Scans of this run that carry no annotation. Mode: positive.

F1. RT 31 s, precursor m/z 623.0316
623.033|100
540.004|74
558.017|57
331.951|48
477.992|40
393.970|32
413.979|27
475.993|25
415.974|24
329.958|24
290.927|22
455.991|21
291.939|20
351.959|18

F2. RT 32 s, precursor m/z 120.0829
120.081|100
103.054|82
91.053|11
104.056|6
93.068|6
117.056|5
118.068|4

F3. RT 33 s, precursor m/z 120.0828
120.081|100
103.054|48
118.063|11
104.057|11
91.052|7
102.043|3

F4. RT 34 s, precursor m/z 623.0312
166.086|100
623.032|92
540.006|85
477.984|82
393.970|52
120.081|49
415.971|46
455.989|44
475.992|44
413.978|41
373.965|38
331.953|32
185.081|31
558.014|29

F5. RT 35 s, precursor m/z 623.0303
166.086|100
623.032|63
120.080|63
540.005|56
475.994|35
331.949|27
393.972|27
167.090|24
558.014|23
279.142|23
351.958|23
477.986|21
415.974|20
269.938|19

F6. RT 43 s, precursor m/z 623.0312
623.029|100
540.004|55
477.985|33
475.993|30
455.983|28
331.950|27
393.970|24
558.015|22
413.975|21
351.961|19
289.941|18
309.952|16
415.977|15
288.936|15

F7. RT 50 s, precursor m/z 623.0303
623.030|100
540.005|80
413.979|42
477.989|38
393.971|34
558.020|30
331.951|28
475.993|23
415.973|21
455.987|14
290.928|13
349.963|12
289.946|12
309.953|11

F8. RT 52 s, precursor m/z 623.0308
623.030|100
540.005|91
477.988|43
558.016|34
393.972|27
455.985|27
475.998|24
331.954|23
289.943|23
413.976|22
329.955|19
415.971|17
351.959|16
541.014|15

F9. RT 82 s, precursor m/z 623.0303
623.030|100
540.006|84
393.969|35
477.987|34
475.994|29
558.018|27
413.974|26
455.985|23
289.941|22
457.980|18
331.955|17
329.957|16
351.955|14
415.970|13

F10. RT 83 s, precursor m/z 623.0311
623.032|100
540.007|68
393.969|38
475.991|35
455.989|31
477.991|29
413.975|29
415.969|28
558.017|22
331.955|18
289.942|18
457.980|18
290.924|17
311.944|15

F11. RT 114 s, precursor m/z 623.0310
540.006|100
623.031|84
475.993|58
477.989|44
558.016|42
331.953|41
413.979|40
393.970|35
415.970|34
455.987|27
289.946|26
329.960|22
457.980|18
125.989|18

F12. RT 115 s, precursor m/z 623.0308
623.033|100
540.003|89
477.988|44
475.990|43
393.970|40
558.015|37
455.986|30
331.953|27
413.975|26
351.958|23
349.961|23
333.952|23
311.946|20
353.951|19

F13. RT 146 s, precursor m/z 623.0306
623.030|100
540.004|98
393.969|55
455.982|46
558.016|44
475.995|42
477.988|40
413.975|38
289.943|34
351.959|28
331.955|27
415.974|27
269.938|23
287.947|20

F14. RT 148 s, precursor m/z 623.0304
540.005|100
623.031|97
477.990|38
455.988|37
393.972|37
475.993|25
331.952|24
558.018|23
413.978|22
351.961|20
289.943|19
353.954|15
415.974|15
290.932|14

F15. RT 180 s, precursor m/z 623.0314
540.007|100
623.032|97
558.014|46
393.969|41
477.985|41
455.985|34
415.975|28
475.992|27
331.953|27
125.991|23
413.980|22
291.940|22
289.946|18
191.957|15

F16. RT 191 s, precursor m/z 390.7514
185.164|100
213.159|83
372.225|41
169.133|30
258.148|28
226.116|27
198.124|25
285.176|21
186.167|18
115.086|17
214.164|16
275.172|14
373.223|12
197.128|11

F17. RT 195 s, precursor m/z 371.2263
196.094|100
197.100|15
197.129|12
156.076|9
177.020|8
258.154|7
281.098|7
203.120|5

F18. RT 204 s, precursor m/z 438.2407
438.239|100
165.058|28
183.110|24
213.124|23
403.266|18
129.104|15
147.110|15

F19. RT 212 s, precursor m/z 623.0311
623.029|100
540.007|82
477.987|47
393.972|43
475.991|41
455.987|36
558.016|34
415.972|31
331.955|29
351.958|27
269.935|21
311.946|19
413.974|19
186.962|17

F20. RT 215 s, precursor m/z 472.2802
472.281|100
206.117|54
236.129|48
205.134|22
137.060|21
235.142|11
179.069|10
149.059|9
228.046|8
288.086|8
227.173|8
250.143|8
107.048|7
199.181|7

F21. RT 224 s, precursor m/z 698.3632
698.364|100
272.179|12

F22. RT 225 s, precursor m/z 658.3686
658.368|100
656.347|15
653.358|12
312.152|9
198.116|9
226.115|8
119.080|8
244.091|7
453.251|6
635.356|6
218.063|6
540.282|5
294.183|5

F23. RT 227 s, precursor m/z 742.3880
742.391|100
183.146|15
120.078|10
437.198|9

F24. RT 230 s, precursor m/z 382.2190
188.104|100
373.214|97
133.085|85
232.129|80
210.115|76
144.078|76
166.090|70
263.126|61
177.112|60
254.141|50
373.714|44
221.138|26
363.222|21
134.090|19

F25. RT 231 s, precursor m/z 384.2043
384.203|100
166.091|16
177.112|11
133.085|11
188.104|10
382.197|8
373.717|8
144.078|7
373.218|6
263.132|6
232.129|5
210.118|5
351.192|5
254.141|4

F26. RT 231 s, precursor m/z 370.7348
133.085|100
177.112|77
221.139|46
199.124|42
144.078|34
166.089|32
362.221|25
362.727|20
155.099|20
134.087|19
265.163|18
222.142|17
188.104|15
102.067|14

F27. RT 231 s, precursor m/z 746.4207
746.418|100
742.466|10
744.467|5

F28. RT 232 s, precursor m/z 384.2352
177.112|100
133.086|96
155.100|40
199.124|38
221.137|32
102.067|21
146.093|20
243.149|16
124.081|11
168.104|10
134.089|9
175.096|9
164.103|8
260.124|8

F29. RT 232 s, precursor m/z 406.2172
406.217|100
395.226|16
395.729|14
166.089|14
188.102|13
210.117|11
144.077|11
133.087|11
232.130|8
254.141|8
396.227|7
403.715|6
276.153|6
177.112|5

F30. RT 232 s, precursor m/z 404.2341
395.226|100
188.103|81
133.086|78
166.090|61
177.112|57
210.116|49
395.728|46
232.130|46
144.076|36
254.143|33
384.738|14
396.229|12
221.138|12
373.212|11

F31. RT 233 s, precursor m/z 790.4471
790.449|100
786.493|11
787.492|5
787.441|3
381.185|3
788.472|2
136.073|2

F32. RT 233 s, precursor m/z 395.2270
177.113|100
133.086|89
166.090|51
188.104|46
221.138|39
144.077|35
384.234|31
155.098|30
102.067|28
210.115|25
199.125|24
243.150|15
395.224|15
232.132|14

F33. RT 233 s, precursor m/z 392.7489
177.112|100
133.086|80
221.139|59
199.125|49
265.162|35
166.090|29
155.100|25
384.236|25
146.093|24
243.151|24
309.190|16
210.115|16
144.077|15
188.102|13

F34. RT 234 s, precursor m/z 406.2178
406.218|100
133.085|30
177.113|23
210.116|16
395.226|15
188.103|14
166.090|14
232.130|11
303.171|10
144.077|10
395.730|10
221.139|10
180.103|9
155.099|7

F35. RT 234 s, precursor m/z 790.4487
790.450|100
786.492|8
132.105|6
788.426|4
143.120|3
169.136|3
787.419|3

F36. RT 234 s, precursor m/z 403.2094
177.113|100
133.085|91
166.090|48
395.225|34
221.138|32
199.124|29
188.103|27
232.130|24
403.208|24
155.098|23
392.750|23
384.237|23
243.151|21
146.094|18

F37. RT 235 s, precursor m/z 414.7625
177.112|100
133.086|80
221.138|50
406.250|42
199.125|36
155.099|30
166.090|30
243.151|25
144.077|25
265.165|25
188.103|19
406.747|13
232.129|12
210.116|10

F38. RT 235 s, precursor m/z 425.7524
417.240|100
133.086|63
177.112|45
232.129|41
188.103|33
406.248|32
417.741|31
210.116|30
254.142|29
166.090|26
221.137|24
144.076|21
406.751|19
415.263|18

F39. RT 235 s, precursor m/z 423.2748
417.240|100
406.248|96
177.112|79
133.086|74
414.761|63
221.139|48
406.750|46
188.103|38
166.090|37
210.115|37
232.129|33
417.741|28
199.126|25
254.141|23

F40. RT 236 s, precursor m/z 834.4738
834.474|100
830.524|14
831.522|10
832.412|3

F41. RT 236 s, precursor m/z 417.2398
133.086|100
177.112|82
221.138|50
188.104|43
166.090|38
144.077|35
210.117|31
199.124|25
131.068|21
232.128|20
243.152|16
265.164|15
309.194|13
155.098|12

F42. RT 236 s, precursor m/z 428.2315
177.112|100
133.086|89
428.230|55
221.138|45
155.099|42
199.125|41
243.152|17
146.093|13
102.067|13
417.239|13
210.115|12
166.088|11
265.163|11
188.103|11

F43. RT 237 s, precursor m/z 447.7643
439.253|100
133.086|49
177.113|49
428.263|36
439.754|31
232.130|27
210.117|26
188.103|26
166.090|24
436.776|22
221.138|21
254.143|19
276.154|15
447.760|15

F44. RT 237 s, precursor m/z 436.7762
177.112|100
133.086|98
221.138|70
199.126|46
428.260|38
155.099|30
265.163|26
243.153|25
166.090|22
188.103|20
210.116|20
144.077|19
102.066|18
428.763|13

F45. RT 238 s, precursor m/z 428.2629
177.113|100
133.087|98
199.125|45
221.139|44
155.099|42
243.153|14
102.067|12
124.081|10
265.165|9
168.106|8
146.094|6
134.089|6
309.191|5
178.116|5

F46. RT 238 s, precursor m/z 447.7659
439.252|100
133.086|72
177.112|58
439.754|57
188.103|41
428.262|39
210.116|34
166.090|30
232.129|27
436.774|27
447.760|26
254.143|26
221.139|24
428.763|24

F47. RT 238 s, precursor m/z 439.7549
133.086|100
177.112|91
188.103|63
166.090|59
144.077|51
232.129|45
221.139|38
210.116|33
199.125|25
155.099|22
254.141|20
178.116|14
243.151|14
134.089|14

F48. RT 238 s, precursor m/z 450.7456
177.113|100
133.086|76
221.139|48
155.099|46
450.745|45
199.126|36
265.165|13
243.151|13
166.091|12
124.080|11
439.754|11
232.128|9
188.103|9
102.067|9

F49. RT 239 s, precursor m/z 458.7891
133.086|100
177.112|96
221.139|56
199.126|37
450.275|35
243.151|34
166.090|22
188.103|22
232.129|22
265.165|21
458.788|17
210.115|17
155.098|17
102.068|16

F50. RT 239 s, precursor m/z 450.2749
177.112|100
133.086|73
221.139|43
155.099|38
199.126|33
243.151|13
265.164|11
102.068|10
146.094|9
124.081|8
178.115|6
309.191|5
168.107|5
134.089|4

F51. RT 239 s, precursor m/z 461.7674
133.086|100
177.112|97
166.090|54
188.103|53
221.139|41
210.116|34
144.077|32
232.130|28
199.125|26
243.151|23
155.099|20
254.141|18
265.164|17
450.273|15

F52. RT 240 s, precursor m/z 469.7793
133.086|100
177.112|88
461.266|67
221.139|36
199.126|30
461.767|25
458.788|24
469.778|21
450.274|20
232.129|19
155.098|18
188.103|17
210.116|17
254.142|17

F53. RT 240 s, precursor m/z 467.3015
461.265|100
133.086|87
458.788|77
177.112|66
450.274|54
254.143|44
221.138|41
188.102|41
459.288|35
450.777|34
461.767|34
166.090|33
232.130|29
210.116|26

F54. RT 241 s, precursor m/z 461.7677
133.087|100
177.112|47
102.068|21
166.089|13
221.138|13
134.088|12
144.078|11
232.128|11
210.116|9
124.079|9
188.103|9
199.124|8
131.069|8
117.090|6

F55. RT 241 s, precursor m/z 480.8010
133.086|100
177.112|96
221.139|63
199.125|40
472.288|33
243.152|32
265.164|26
480.800|19
166.090|18
188.103|17
210.117|16
155.099|16
232.130|15
309.190|13

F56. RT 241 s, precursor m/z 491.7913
483.280|100
480.802|55
133.086|55
491.790|46
483.781|44
177.113|44
472.287|26
188.103|26
232.129|25
221.138|22
210.116|20
166.089|19
481.302|18
254.143|18

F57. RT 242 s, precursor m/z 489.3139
480.802|100
483.279|95
133.086|79
177.112|62
481.302|52
472.287|51
483.780|40
221.138|37
472.789|26
232.130|25
188.103|24
254.142|22
210.117|21
166.090|20

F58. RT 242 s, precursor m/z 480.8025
133.086|100
177.112|76
221.139|51
243.152|31
199.125|29
472.287|24
265.164|19
144.076|17
166.089|17
188.103|16
210.115|15
309.190|13
155.099|13
102.067|13

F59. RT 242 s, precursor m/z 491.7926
177.112|100
133.086|96
221.139|52
155.099|37
199.125|35
483.279|35
480.801|27
243.152|22
483.779|20
265.165|18
472.287|17
491.789|17
102.067|14
254.142|13

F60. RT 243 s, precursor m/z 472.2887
177.112|100
133.086|98
221.138|54
155.099|47
199.127|40
243.151|29
265.163|14
102.068|12
146.093|10
124.080|9
178.115|9
175.096|8
472.282|8
168.107|7

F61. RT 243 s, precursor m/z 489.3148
133.086|100
483.279|77
480.802|55
177.112|51
481.302|41
221.140|33
472.289|32
166.089|26
483.779|25
472.787|23
210.117|22
243.154|20
265.165|20
188.105|19

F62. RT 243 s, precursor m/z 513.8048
505.292|100
513.804|75
502.814|65
133.086|65
177.112|51
505.794|44
232.129|25
494.300|24
503.315|23
254.143|22
221.138|22
210.116|20
511.326|20
188.103|18

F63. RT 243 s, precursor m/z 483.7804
133.086|100
177.113|86
188.102|56
221.137|48
210.116|46
144.077|42
166.090|41
199.123|30
232.129|24
155.100|20
472.285|20
254.140|20
243.150|18
309.194|15

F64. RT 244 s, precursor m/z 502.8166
133.086|100
177.113|81
221.139|56
243.152|28
199.125|24
502.815|22
265.165|21
188.103|21
494.303|19
144.077|17
210.116|16
102.068|15
166.091|15
232.130|14

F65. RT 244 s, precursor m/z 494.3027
177.113|100
133.086|85
221.139|55
155.099|38
199.125|32
243.152|16
265.164|16
146.093|13
102.067|12
124.080|10
494.300|8
309.192|6
134.090|6
168.105|5

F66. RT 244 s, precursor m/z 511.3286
502.814|100
505.292|96
133.086|67
503.316|53
177.112|49
505.792|39
494.299|35
221.139|30
232.129|28
210.117|26
511.327|26
188.103|21
254.141|20
265.164|19

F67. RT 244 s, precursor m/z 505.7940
133.087|100
177.112|87
221.138|49
166.090|42
210.116|41
188.103|31
199.125|26
144.077|24
232.129|21
155.100|21
265.164|20
276.156|20
254.143|18
102.068|17

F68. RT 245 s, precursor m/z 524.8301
133.086|100
177.113|79
221.139|50
524.826|37
243.151|25
265.165|24
199.125|24
516.314|23
188.103|19
102.067|17
210.116|16
232.130|15
166.090|14
516.816|12

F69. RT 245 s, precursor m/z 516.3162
177.113|100
133.086|89
221.139|62
199.126|46
155.099|38
243.152|31
265.164|22
102.068|13
146.093|11
124.081|11
175.096|10
178.116|7
309.191|7
168.107|7

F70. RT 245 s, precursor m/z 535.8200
535.818|100
527.306|93
524.828|81
133.086|72
177.112|49
527.808|44
533.341|36
525.329|34
221.139|20
516.315|19
254.143|19
533.842|19
232.130|17
525.830|16

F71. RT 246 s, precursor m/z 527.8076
133.086|100
177.113|82
221.139|50
188.104|36
232.130|30
210.116|27
166.090|27
144.077|26
254.143|23
243.152|19
265.165|17
199.126|14
525.328|13
516.815|13

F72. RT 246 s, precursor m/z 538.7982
538.799|100
177.112|63
133.086|63
221.138|48
527.305|45
535.818|37
536.320|36
527.806|35
199.126|22
243.152|20
536.821|19
265.165|16
188.103|16
210.116|15

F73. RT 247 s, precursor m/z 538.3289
177.113|100
133.086|65
221.139|52
199.126|39
155.099|27
243.152|23
265.165|21
102.067|13
124.081|8
175.096|8
309.191|7
527.305|7
178.115|6
535.819|6

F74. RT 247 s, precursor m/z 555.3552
546.841|100
549.319|72
133.086|70
555.354|69
547.342|52
177.113|44
549.819|29
547.844|19
221.139|15
538.328|14
102.068|11
232.129|10
265.164|10
254.143|10

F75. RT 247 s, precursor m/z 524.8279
177.112|100
133.087|97
221.138|87
166.089|47
232.131|39
199.124|38
516.315|34
524.828|33
102.068|30
243.153|27
155.099|26
265.165|26
276.153|25
353.218|23

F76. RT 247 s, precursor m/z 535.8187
177.112|100
133.086|89
221.139|65
199.125|39
265.164|37
243.152|33
155.099|25
102.068|16
124.080|12
146.093|10
175.095|9
527.303|9
535.817|7
524.826|7

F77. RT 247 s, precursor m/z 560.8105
560.812|100
177.112|99
221.139|71
133.086|69
557.830|48
558.333|47
549.319|39
558.836|30
549.819|29
199.126|28
243.152|28
265.166|24
155.099|20
550.320|15

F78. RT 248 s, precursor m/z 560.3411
177.113|100
133.086|85
221.139|61
199.126|38
243.152|32
265.165|30
155.099|23
102.068|19
557.831|18
549.317|11
124.081|10
309.191|9
558.332|9
175.097|7

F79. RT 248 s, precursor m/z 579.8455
579.846|100
571.332|43
577.367|39
133.086|39
568.855|35
577.869|33
569.354|32
571.833|30
177.112|24
569.856|11
144.077|10
572.334|9
232.130|9
221.139|9

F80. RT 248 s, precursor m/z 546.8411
133.086|100
177.112|82
221.139|41
546.836|32
243.154|25
265.164|24
232.130|23
254.142|22
102.067|20
538.327|19
188.103|17
155.099|16
295.692|15
199.125|14

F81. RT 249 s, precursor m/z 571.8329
133.086|100
177.113|94
221.139|43
569.354|25
254.142|21
188.103|21
210.116|21
232.130|20
276.156|19
265.165|19
568.852|19
166.090|17
571.834|17
199.126|16

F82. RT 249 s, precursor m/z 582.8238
582.825|100
579.844|68
580.345|58
177.112|55
133.086|48
571.331|46
580.845|36
221.138|33
571.834|24
243.150|18
199.125|17
572.335|16
265.165|13
210.116|12

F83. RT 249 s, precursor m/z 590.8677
133.086|100
177.112|56
590.867|51
221.138|32
102.067|19
265.164|16
582.353|15
243.151|14
210.116|12
199.125|12
124.080|12
309.191|12
254.143|11
295.691|10

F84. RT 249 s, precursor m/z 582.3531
177.113|100
133.086|81
221.139|80
265.164|40
243.152|40
199.125|34
579.843|25
580.345|23
155.099|18
102.067|17
309.191|17
124.080|16
571.329|15
571.831|13

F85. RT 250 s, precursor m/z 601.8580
601.858|100
599.380|43
133.086|42
599.881|37
593.343|35
591.366|31
590.866|31
593.844|25
177.112|24
144.077|11
221.139|11
591.868|9
594.346|6
166.090|6

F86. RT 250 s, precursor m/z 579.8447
133.086|100
177.113|100
221.139|63
243.151|45
265.165|39
199.126|34
579.842|29
155.100|24
571.329|20
102.068|19
569.352|15
124.080|15
287.178|14
568.853|14

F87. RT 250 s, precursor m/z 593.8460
133.086|100
177.112|66
221.139|34
590.866|28
254.142|27
591.368|23
232.129|23
593.845|22
265.165|20
210.115|20
166.091|18
243.151|16
591.867|15
276.153|14

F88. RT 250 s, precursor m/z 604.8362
604.839|100
601.858|95
602.358|77
133.086|74
177.112|59
593.345|41
602.859|41
221.138|39
243.152|25
265.165|23
593.846|22
199.125|21
144.077|19
594.346|16

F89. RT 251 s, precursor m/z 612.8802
133.086|100
612.880|63
177.112|62
221.139|33
102.068|20
124.080|14
265.164|14
295.689|13
232.128|12
188.103|11
199.126|11
604.366|10
243.152|10
155.100|10

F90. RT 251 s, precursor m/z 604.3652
133.086|100
177.112|94
221.138|66
601.857|45
243.152|45
265.165|44
602.358|36
199.125|36
155.100|28
309.191|19
124.081|18
593.847|16
102.068|15
602.858|14

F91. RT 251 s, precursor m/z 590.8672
133.086|100
177.112|82
221.139|49
590.865|43
265.166|36
243.151|26
295.690|25
188.103|24
232.129|22
276.155|22
124.081|20
210.116|20
582.853|19
199.126|18

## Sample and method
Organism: Homo sapiens
Mass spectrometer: maXis
Study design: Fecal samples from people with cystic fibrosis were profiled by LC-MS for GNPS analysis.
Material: feces
Clinical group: cystic fibrosis
Data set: CF Fecal study
